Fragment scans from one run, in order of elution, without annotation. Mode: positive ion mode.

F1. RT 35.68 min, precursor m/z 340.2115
#1 peak_mz = 56.934 | intensity = 100
#2 peak_mz = 69.041 | intensity = 24
#3 peak_mz = 69.977 | intensity = 20
#4 peak_mz = 71.007 | intensity = 30
#5 peak_mz = 71.964 | intensity = 12
#6 peak_mz = 82.979 | intensity = 29
#7 peak_mz = 84.030 | intensity = 14
#8 peak_mz = 95.024 | intensity = 15
#9 peak_mz = 97.104 | intensity = 24
#10 peak_mz = 100.079 | intensity = 44
#11 peak_mz = 102.060 | intensity = 21
#12 peak_mz = 114.986 | intensity = 12
#13 peak_mz = 127.855 | intensity = 11
#14 peak_mz = 149.183 | intensity = 17
#15 peak_mz = 165.057 | intensity = 27
#16 peak_mz = 167.030 | intensity = 13
#17 peak_mz = 178.990 | intensity = 12
#18 peak_mz = 182.080 | intensity = 30
#19 peak_mz = 193.249 | intensity = 20
#20 peak_mz = 197.252 | intensity = 14
#21 peak_mz = 207.179 | intensity = 15
#22 peak_mz = 209.055 | intensity = 32
#23 peak_mz = 210.222 | intensity = 26
#24 peak_mz = 213.200 | intensity = 61
#25 peak_mz = 218.161 | intensity = 14
#26 peak_mz = 221.207 | intensity = 25
#27 peak_mz = 227.242 | intensity = 32
#28 peak_mz = 234.120 | intensity = 13
#29 peak_mz = 249.231 | intensity = 34
#30 peak_mz = 263.140 | intensity = 18
#31 peak_mz = 267.160 | intensity = 31
#32 peak_mz = 277.077 | intensity = 17
#33 peak_mz = 283.194 | intensity = 29
#34 peak_mz = 284.003 | intensity = 36
#35 peak_mz = 322.272 | intensity = 15
#36 peak_mz = 323.263 | intensity = 23

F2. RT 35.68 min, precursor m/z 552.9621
#1 peak_mz = 222.159 | intensity = 4
#2 peak_mz = 238.959 | intensity = 4
#3 peak_mz = 240.094 | intensity = 5
#4 peak_mz = 241.055 | intensity = 7
#5 peak_mz = 300.107 | intensity = 3
#6 peak_mz = 357.008 | intensity = 16
#7 peak_mz = 384.776 | intensity = 100
#8 peak_mz = 425.736 | intensity = 4
#9 peak_mz = 426.721 | intensity = 66
#10 peak_mz = 468.841 | intensity = 35
#11 peak_mz = 510.920 | intensity = 20

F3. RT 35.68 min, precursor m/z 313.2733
#1 peak_mz = 56.958 | intensity = 5
#2 peak_mz = 81.070 | intensity = 46
#3 peak_mz = 91.031 | intensity = 63
#4 peak_mz = 92.054 | intensity = 34
#5 peak_mz = 99.082 | intensity = 12
#6 peak_mz = 148.989 | intensity = 26
#7 peak_mz = 150.012 | intensity = 20
#8 peak_mz = 225.157 | intensity = 100
#9 peak_mz = 225.875 | intensity = 3

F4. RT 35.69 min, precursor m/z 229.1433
#1 peak_mz = 54.936 | intensity = 17
#2 peak_mz = 56.916 | intensity = 6
#3 peak_mz = 66.962 | intensity = 8
#4 peak_mz = 69.040 | intensity = 24
#5 peak_mz = 70.070 | intensity = 3
#6 peak_mz = 70.909 | intensity = 4
#7 peak_mz = 72.998 | intensity = 6
#8 peak_mz = 85.036 | intensity = 3
#9 peak_mz = 88.049 | intensity = 23
#10 peak_mz = 89.010 | intensity = 4
#11 peak_mz = 94.926 | intensity = 11
#12 peak_mz = 97.034 | intensity = 6
#13 peak_mz = 100.116 | intensity = 100
#14 peak_mz = 101.065 | intensity = 6
#15 peak_mz = 105.020 | intensity = 5
#16 peak_mz = 108.072 | intensity = 20
#17 peak_mz = 109.010 | intensity = 8
#18 peak_mz = 110.978 | intensity = 4
#19 peak_mz = 114.024 | intensity = 17
#20 peak_mz = 115.043 | intensity = 13
#21 peak_mz = 119.007 | intensity = 4
#22 peak_mz = 129.037 | intensity = 4
#23 peak_mz = 133.067 | intensity = 3
#24 peak_mz = 141.069 | intensity = 4
#25 peak_mz = 142.034 | intensity = 5
#26 peak_mz = 150.933 | intensity = 8
#27 peak_mz = 155.105 | intensity = 5
#28 peak_mz = 158.959 | intensity = 5
#29 peak_mz = 168.994 | intensity = 5
#30 peak_mz = 173.100 | intensity = 6
#31 peak_mz = 182.916 | intensity = 3
#32 peak_mz = 201.040 | intensity = 3
#33 peak_mz = 211.111 | intensity = 7
#34 peak_mz = 212.131 | intensity = 4

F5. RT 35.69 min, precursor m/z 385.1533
#1 peak_mz = 56.944 | intensity = 3
#2 peak_mz = 73.006 | intensity = 18
#3 peak_mz = 75.007 | intensity = 5
#4 peak_mz = 83.088 | intensity = 3
#5 peak_mz = 91.047 | intensity = 10
#6 peak_mz = 98.980 | intensity = 6
#7 peak_mz = 149.052 | intensity = 22
#8 peak_mz = 149.947 | intensity = 4
#9 peak_mz = 151.018 | intensity = 10
#10 peak_mz = 167.032 | intensity = 13
#11 peak_mz = 168.899 | intensity = 5
#12 peak_mz = 177.093 | intensity = 4
#13 peak_mz = 215.185 | intensity = 3
#14 peak_mz = 221.119 | intensity = 14
#15 peak_mz = 222.090 | intensity = 12
#16 peak_mz = 222.884 | intensity = 17
#17 peak_mz = 223.200 | intensity = 9
#18 peak_mz = 225.035 | intensity = 47
#19 peak_mz = 226.016 | intensity = 26
#20 peak_mz = 227.069 | intensity = 100
#21 peak_mz = 227.960 | intensity = 6
#22 peak_mz = 229.000 | intensity = 12
#23 peak_mz = 239.076 | intensity = 26
#24 peak_mz = 240.219 | intensity = 14
#25 peak_mz = 241.098 | intensity = 30
#26 peak_mz = 283.035 | intensity = 11
#27 peak_mz = 297.043 | intensity = 12
#28 peak_mz = 299.129 | intensity = 16
#29 peak_mz = 301.093 | intensity = 25
#30 peak_mz = 331.112 | intensity = 3
#31 peak_mz = 358.679 | intensity = 34

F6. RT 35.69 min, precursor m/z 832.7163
#1 peak_mz = 86.100 | intensity = 8
#2 peak_mz = 146.970 | intensity = 6
#3 peak_mz = 184.047 | intensity = 100
#4 peak_mz = 627.502 | intensity = 4
#5 peak_mz = 649.555 | intensity = 38
#6 peak_mz = 773.617 | intensity = 10

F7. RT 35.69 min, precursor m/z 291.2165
#1 peak_mz = 56.999 | intensity = 61
#2 peak_mz = 70.958 | intensity = 25
#3 peak_mz = 81.101 | intensity = 25
#4 peak_mz = 83.039 | intensity = 15
#5 peak_mz = 85.063 | intensity = 10
#6 peak_mz = 89.067 | intensity = 14
#7 peak_mz = 92.967 | intensity = 9
#8 peak_mz = 95.047 | intensity = 23
#9 peak_mz = 97.058 | intensity = 15
#10 peak_mz = 105.028 | intensity = 34
#11 peak_mz = 107.028 | intensity = 14
#12 peak_mz = 109.084 | intensity = 18
#13 peak_mz = 121.091 | intensity = 100
#14 peak_mz = 123.122 | intensity = 27
#15 peak_mz = 133.155 | intensity = 12
#16 peak_mz = 135.129 | intensity = 12
#17 peak_mz = 137.126 | intensity = 26
#18 peak_mz = 147.062 | intensity = 9
#19 peak_mz = 151.119 | intensity = 14
#20 peak_mz = 157.124 | intensity = 9
#21 peak_mz = 161.063 | intensity = 9
#22 peak_mz = 163.022 | intensity = 13
#23 peak_mz = 165.055 | intensity = 13
#24 peak_mz = 173.094 | intensity = 10
#25 peak_mz = 174.974 | intensity = 10
#26 peak_mz = 177.159 | intensity = 9
#27 peak_mz = 189.125 | intensity = 8
#28 peak_mz = 196.946 | intensity = 54
#29 peak_mz = 199.223 | intensity = 15
#30 peak_mz = 203.018 | intensity = 9
#31 peak_mz = 213.020 | intensity = 20
#32 peak_mz = 217.249 | intensity = 10
#33 peak_mz = 221.018 | intensity = 10
#34 peak_mz = 231.251 | intensity = 24
#35 peak_mz = 233.227 | intensity = 9
#36 peak_mz = 272.963 | intensity = 24

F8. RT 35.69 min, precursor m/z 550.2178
#1 peak_mz = 149.002 | intensity = 5
#2 peak_mz = 151.017 | intensity = 4
#3 peak_mz = 221.166 | intensity = 7
#4 peak_mz = 222.130 | intensity = 8
#5 peak_mz = 223.034 | intensity = 8
#6 peak_mz = 224.063 | intensity = 4
#7 peak_mz = 225.129 | intensity = 4
#8 peak_mz = 226.086 | intensity = 3
#9 peak_mz = 227.082 | intensity = 5
#10 peak_mz = 239.165 | intensity = 13
#11 peak_mz = 240.116 | intensity = 12
#12 peak_mz = 241.123 | intensity = 5
#13 peak_mz = 242.015 | intensity = 7
#14 peak_mz = 296.023 | intensity = 3
#15 peak_mz = 296.860 | intensity = 4
#16 peak_mz = 300.159 | intensity = 4
#17 peak_mz = 301.071 | intensity = 4
#18 peak_mz = 302.095 | intensity = 4
#19 peak_mz = 356.734 | intensity = 33
#20 peak_mz = 371.142 | intensity = 3
#21 peak_mz = 372.042 | intensity = 4
#22 peak_mz = 372.394 | intensity = 4
#23 peak_mz = 383.790 | intensity = 4
#24 peak_mz = 384.782 | intensity = 100
#25 peak_mz = 426.088 | intensity = 3
#26 peak_mz = 426.758 | intensity = 71
#27 peak_mz = 440.224 | intensity = 3
#28 peak_mz = 468.937 | intensity = 43
#29 peak_mz = 497.327 | intensity = 7
#30 peak_mz = 510.949 | intensity = 20

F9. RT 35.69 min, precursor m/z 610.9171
#1 peak_mz = 72.907 | intensity = 10
#2 peak_mz = 91.070 | intensity = 9
#3 peak_mz = 92.079 | intensity = 6
#4 peak_mz = 123.049 | intensity = 5
#5 peak_mz = 166.913 | intensity = 7
#6 peak_mz = 221.852 | intensity = 7
#7 peak_mz = 239.130 | intensity = 23
#8 peak_mz = 240.065 | intensity = 7
#9 peak_mz = 282.117 | intensity = 6
#10 peak_mz = 284.956 | intensity = 20
#11 peak_mz = 299.309 | intensity = 15
#12 peak_mz = 300.082 | intensity = 12
#13 peak_mz = 337.167 | intensity = 7
#14 peak_mz = 351.031 | intensity = 6
#15 peak_mz = 355.032 | intensity = 85
#16 peak_mz = 356.056 | intensity = 100
#17 peak_mz = 373.960 | intensity = 7
#18 peak_mz = 378.857 | intensity = 6
#19 peak_mz = 384.899 | intensity = 15
#20 peak_mz = 393.801 | intensity = 5
#21 peak_mz = 399.655 | intensity = 7
#22 peak_mz = 401.086 | intensity = 8
#23 peak_mz = 414.826 | intensity = 7
#24 peak_mz = 416.037 | intensity = 9
#25 peak_mz = 420.825 | intensity = 5
#26 peak_mz = 426.841 | intensity = 26
#27 peak_mz = 468.977 | intensity = 17
#28 peak_mz = 472.911 | intensity = 5
#29 peak_mz = 476.365 | intensity = 5
#30 peak_mz = 483.739 | intensity = 10
#31 peak_mz = 484.111 | intensity = 6
#32 peak_mz = 511.023 | intensity = 21
#33 peak_mz = 514.792 | intensity = 11
#34 peak_mz = 542.937 | intensity = 13
#35 peak_mz = 546.948 | intensity = 5
#36 peak_mz = 592.837 | intensity = 15

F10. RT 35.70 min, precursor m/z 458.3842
#1 peak_mz = 70.988 | intensity = 14
#2 peak_mz = 84.947 | intensity = 7
#3 peak_mz = 88.080 | intensity = 20
#4 peak_mz = 94.926 | intensity = 7
#5 peak_mz = 102.041 | intensity = 15
#6 peak_mz = 109.140 | intensity = 17
#7 peak_mz = 121.001 | intensity = 10
#8 peak_mz = 127.108 | intensity = 100
#9 peak_mz = 130.935 | intensity = 5
#10 peak_mz = 138.896 | intensity = 9
#11 peak_mz = 150.007 | intensity = 5
#12 peak_mz = 153.115 | intensity = 16
#13 peak_mz = 161.154 | intensity = 6
#14 peak_mz = 180.969 | intensity = 20
#15 peak_mz = 185.002 | intensity = 15
#16 peak_mz = 194.091 | intensity = 5
#17 peak_mz = 194.975 | intensity = 8
#18 peak_mz = 196.005 | intensity = 5
#19 peak_mz = 199.057 | intensity = 36
#20 peak_mz = 202.990 | intensity = 49
#21 peak_mz = 209.042 | intensity = 14
#22 peak_mz = 241.144 | intensity = 6
#23 peak_mz = 253.125 | intensity = 6
#24 peak_mz = 257.883 | intensity = 8
#25 peak_mz = 286.265 | intensity = 6
#26 peak_mz = 298.816 | intensity = 6
#27 peak_mz = 308.145 | intensity = 60
#28 peak_mz = 315.233 | intensity = 10
#29 peak_mz = 316.068 | intensity = 7
#30 peak_mz = 326.277 | intensity = 6
#31 peak_mz = 351.102 | intensity = 7
#32 peak_mz = 356.961 | intensity = 9
#33 peak_mz = 382.775 | intensity = 5
#34 peak_mz = 387.429 | intensity = 6
#35 peak_mz = 388.731 | intensity = 7
#36 peak_mz = 401.998 | intensity = 12

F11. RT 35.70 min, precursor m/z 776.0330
#1 peak_mz = 73.968 | intensity = 35
#2 peak_mz = 101.923 | intensity = 23
#3 peak_mz = 146.854 | intensity = 30
#4 peak_mz = 384.794 | intensity = 55
#5 peak_mz = 387.758 | intensity = 21
#6 peak_mz = 399.750 | intensity = 27
#7 peak_mz = 411.708 | intensity = 28
#8 peak_mz = 426.802 | intensity = 25
#9 peak_mz = 428.747 | intensity = 67
#10 peak_mz = 444.032 | intensity = 43
#11 peak_mz = 449.772 | intensity = 29
#12 peak_mz = 469.874 | intensity = 38
#13 peak_mz = 470.405 | intensity = 38
#14 peak_mz = 470.766 | intensity = 36
#15 peak_mz = 483.074 | intensity = 36
#16 peak_mz = 485.758 | intensity = 29
#17 peak_mz = 486.567 | intensity = 26
#18 peak_mz = 497.956 | intensity = 21
#19 peak_mz = 512.765 | intensity = 25
#20 peak_mz = 513.426 | intensity = 25
#21 peak_mz = 513.888 | intensity = 95
#22 peak_mz = 516.896 | intensity = 70
#23 peak_mz = 517.729 | intensity = 34
#24 peak_mz = 518.103 | intensity = 53
#25 peak_mz = 522.799 | intensity = 31
#26 peak_mz = 529.790 | intensity = 46
#27 peak_mz = 540.110 | intensity = 32
#28 peak_mz = 545.249 | intensity = 23
#29 peak_mz = 545.936 | intensity = 33
#30 peak_mz = 566.884 | intensity = 22
#31 peak_mz = 567.190 | intensity = 24
#32 peak_mz = 581.758 | intensity = 100
#33 peak_mz = 608.922 | intensity = 56
#34 peak_mz = 654.466 | intensity = 24
#35 peak_mz = 718.858 | intensity = 80
#36 peak_mz = 735.575 | intensity = 26

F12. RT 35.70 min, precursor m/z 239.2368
#1 peak_mz = 42.947 | intensity = 5
#2 peak_mz = 54.977 | intensity = 7
#3 peak_mz = 56.952 | intensity = 38
#4 peak_mz = 59.020 | intensity = 14
#5 peak_mz = 66.953 | intensity = 5
#6 peak_mz = 69.038 | intensity = 10
#7 peak_mz = 71.077 | intensity = 6
#8 peak_mz = 73.050 | intensity = 42
#9 peak_mz = 80.937 | intensity = 10
#10 peak_mz = 83.010 | intensity = 12
#11 peak_mz = 89.057 | intensity = 21
#12 peak_mz = 91.029 | intensity = 62
#13 peak_mz = 93.042 | intensity = 5
#14 peak_mz = 95.001 | intensity = 16
#15 peak_mz = 97.066 | intensity = 8
#16 peak_mz = 105.019 | intensity = 35
#17 peak_mz = 107.056 | intensity = 7
#18 peak_mz = 109.097 | intensity = 17
#19 peak_mz = 111.097 | intensity = 5
#20 peak_mz = 121.051 | intensity = 6
#21 peak_mz = 123.071 | intensity = 15
#22 peak_mz = 133.178 | intensity = 14
#23 peak_mz = 136.991 | intensity = 10
#24 peak_mz = 149.029 | intensity = 6
#25 peak_mz = 151.161 | intensity = 4
#26 peak_mz = 154.974 | intensity = 5
#27 peak_mz = 161.056 | intensity = 7
#28 peak_mz = 165.059 | intensity = 8
#29 peak_mz = 167.161 | intensity = 5
#30 peak_mz = 169.004 | intensity = 6
#31 peak_mz = 179.060 | intensity = 7
#32 peak_mz = 183.129 | intensity = 4
#33 peak_mz = 197.171 | intensity = 19
#34 peak_mz = 203.231 | intensity = 4
#35 peak_mz = 221.072 | intensity = 100
#36 peak_mz = 222.038 | intensity = 5

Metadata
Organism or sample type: Homo sapiens
Instrument: Orbitrap Eclipse
This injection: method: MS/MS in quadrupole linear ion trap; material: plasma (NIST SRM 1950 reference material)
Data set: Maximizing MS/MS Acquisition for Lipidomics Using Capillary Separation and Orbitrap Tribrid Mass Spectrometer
